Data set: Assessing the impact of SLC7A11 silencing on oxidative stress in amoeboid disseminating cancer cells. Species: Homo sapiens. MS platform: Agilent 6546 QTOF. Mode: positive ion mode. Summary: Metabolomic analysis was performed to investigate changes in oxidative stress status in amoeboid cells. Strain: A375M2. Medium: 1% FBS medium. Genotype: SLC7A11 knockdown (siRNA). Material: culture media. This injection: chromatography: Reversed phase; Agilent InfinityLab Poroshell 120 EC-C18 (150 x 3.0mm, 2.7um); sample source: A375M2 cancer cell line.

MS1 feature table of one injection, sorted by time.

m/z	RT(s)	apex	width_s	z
749.173	644	1.2e4	6	-
138.090	644	1.1e4	7	-
325.121	644	1.1e4	8	-
317.086	644	1.0e4	7	2
100.038	644	9.5e3	7	-
927.266	644	8.9e3	5	-
842.439	644	8.1e3	10	-
933.281	644	7.8e3	5	1
249.088	644	7.4e3	6	-
1052.291	644	7.2e3	9	2
232.983	644	6.9e3	5	-
813.377	644	6.9e3	5	-
457.069	644	6.4e3	7	-
141.137	644	6.3e3	4	-
847.090	644	6.1e3	7	-
477.065	644	5.9e3	7	-
574.983	644	5.8e3	8	-
202.076	644	5.7e3	8	-
336.119	644	5.6e3	7	-
1053.540	644	5.6e3	6	-
649.147	645	3.6e4	6	1
274.095	645	3.3e4	8	1
905.287	645	2.7e4	5	1
825.109	645	2.5e4	6	1
633.178	645	2.4e4	6	1
325.077	645	2.3e4	7	2
141.065	645	1.7e4	7	-
1052.544	645	1.6e4	6	2
114.054	645	1.5e4	7	-
211.386	645	1.3e4	5	-
197.058	645	1.3e4	7	-
553.003	645	1.1e4	8	-
211.403	645	1.1e4	5	-
265.113	645	1.0e4	11	-
502.103	645	9.7e3	5	2
181.063	645	9.4e3	8	-
677.145	645	9.3e3	6	-
753.077	645	9.2e3	8	1
211.421	645	8.7e3	6	-
245.093	645	8.4e3	8	-
244.086	645	8.3e3	8	-
215.083	645	8.2e3	8	-
268.044	645	8.0e3	6	-
765.142	645	7.8e3	5	-
152.060	645	7.7e3	6	-
671.130	645	7.5e3	7	-
611.199	645	7.5e3	4	-
165.062	645	7.4e3	8	-
775.054	645	7.1e3	6	-
1003.198	645	7.0e3	4	-
100.075	645	6.6e3	8	-
929.038	645	6.6e3	7	-
251.100	645	6.5e3	6	-
833.464	645	6.4e3	4	-
889.305	645	6.0e3	4	-
296.157	646	1.5e4	6	1
374.167	646	9.5e3	8	-
383.167	646	9.2e3	5	-
255.078	646	8.2e3	8	-
226.075	646	7.2e3	8	-
136.074	646	7.1e3	6	-
271.073	646	6.1e3	7	-
334.137	646	5.8e3	5	-
115.053	646	5.6e3	7	-
842.830	647	5.8e3	7	-
842.428	647	5.7e3	7	-
189.019	647	5.6e3	7	-
399.024	648	2.8e4	10	-
348.235	648	2.1e4	7	-
374.033	648	1.6e4	8	2
568.969	648	1.6e4	9	1
531.215	648	1.2e4	5	-
842.638	648	9.6e3	6	-
417.034	648	8.6e3	7	-
747.060	648	6.3e3	6	-
423.035	648	6.0e3	7	-
1052.558	648	5.6e3	6	1
393.007	649	3.0e4	9	1
867.646	649	2.1e4	5	-
867.445	649	2.0e4	5	-
396.149	649	1.9e4	9	1
1084.055	649	1.7e4	5	2
867.245	649	1.6e4	4	-
1083.804	649	1.4e4	5	2
867.845	649	1.3e4	5	-
868.045	649	1.1e4	4	-
265.102	649	1.0e4	7	-
119.918	649	8.2e3	8	-
434.032	649	7.8e3	6	-
1095.043	649	7.0e3	3	-
590.950	649	6.8e3	7	-
260.183	650	3.3e4	5	-
497.154	650	8.1e3	6	-
537.146	651	3.2e4	5	1
1665.411	652	5.7e3	8	-
803.454	653	7.8e3	6	-
456.175	654	1.0e4	5	-
701.486	655	1.3e4	4	-
183.111	655	1.1e4	5	-
113.070	656	2.4e4	7	-
183.147	656	2.0e4	7	-
551.233	656	2.0e4	5	-
835.369	656	1.7e4	4	-
229.152	656	1.5e4	8	-
471.055	656	1.2e4	6	-
807.372	656	1.1e4	4	-
579.232	656	1.1e4	4	-
295.094	656	9.2e3	5	-
138.090	656	8.8e3	5	-
141.064	656	7.8e3	4	-
125.069	657	2.0e4	7	-
169.132	657	1.6e4	7	-
1692.496	658	5.7e3	10	-
1685.934	658	5.6e3	5	-
372.118	659	3.6e4	6	-
394.100	659	3.2e4	6	-
230.046	659	6.6e3	4	-
1670.535	659	5.9e3	9	-
326.114	660	1.7e4	6	-
348.113	660	1.5e4	6	-
537.146	661	2.0e4	6	-
497.153	661	9.1e3	5	-
1696.995	661	5.6e3	10	-
304.208	662	1.1e4	4	-
273.087	666	2.2e4	14	-
118.919	666	1.8e4	18	-
377.041	666	1.4e4	15	1
274.093	666	1.0e4	16	-
568.967	666	9.4e3	9	-
176.969	666	9.0e3	14	-
456.175	666	8.1e3	5	-
374.032	666	6.6e3	9	-
196.905	667	2.9e4	18	-
393.006	667	1.8e4	13	-
440.143	667	1.6e4	11	1
841.435	667	1.3e4	5	-
261.018	667	1.1e4	13	-
198.951	667	1.1e4	19	-
399.022	667	1.0e4	12	-
841.636	667	8.5e3	5	-
390.877	667	8.0e3	14	-
116.940	667	7.4e3	17	-
1056.777	667	6.5e3	5	-
462.123	667	5.7e3	9	-
214.915	668	3.8e4	18	-
197.006	668	2.2e4	12	2
158.958	668	1.5e4	17	-
841.235	668	1.3e4	5	-
1051.293	668	1.2e4	7	-
841.036	668	8.8e3	4	-
337.079	668	8.0e3	4	-
236.897	668	7.8e3	13	-
1051.790	668	7.6e3	8	-
375.025	668	6.7e3	11	-
257.093	668	6.3e3	6	-
428.823	668	5.6e3	9	-
149.986	668	5.6e3	7	-
119.917	668	5.5e3	8	-
1056.531	668	5.5e3	6	2
273.164	669	2.0e4	10	-
1051.040	669	1.3e4	6	2
1051.052	669	7.8e3	7	2
549.108	670	2.3e4	5	1
311.142	670	2.0e4	5	-
527.126	670	5.9e3	5	-
353.043	671	8.3e3	12	-
102.924	671	7.7e3	18	-
879.232	671	6.2e3	8	-
1082.550	672	8.8e3	5	-
1082.297	672	7.7e3	9	2
318.138	673	2.2e4	5	1
567.020	673	1.8e4	12	-
304.208	673	1.2e4	4	-
120.079	673	7.9e3	13	-
285.053	673	6.2e3	5	-
628.234	674	1.6e4	6	-
606.251	674	1.6e4	9	-
374.110	675	2.5e4	6	-
111.090	675	2.0e4	10	-
199.082	675	1.9e4	11	-
291.112	675	1.4e4	11	-
178.084	675	1.2e4	11	-
157.095	675	8.7e3	9	-
147.024	675	8.1e3	9	-
523.030	675	7.5e3	11	-
301.114	675	7.4e3	12	-
682.224	675	6.3e3	4	-
116.069	676	3.7e4	11	-
231.146	676	3.0e4	11	1
104.051	676	2.3e4	11	-
235.105	676	2.1e4	11	-
292.096	676	1.9e4	11	1
159.089	676	1.9e4	12	-
194.079	676	1.6e4	11	-
235.072	676	1.6e4	11	-
194.061	676	1.4e4	11	-
145.076	676	1.3e4	11	-
239.076	676	1.3e4	10	-
912.790	676	1.2e4	5	-
397.075	676	1.2e4	11	-
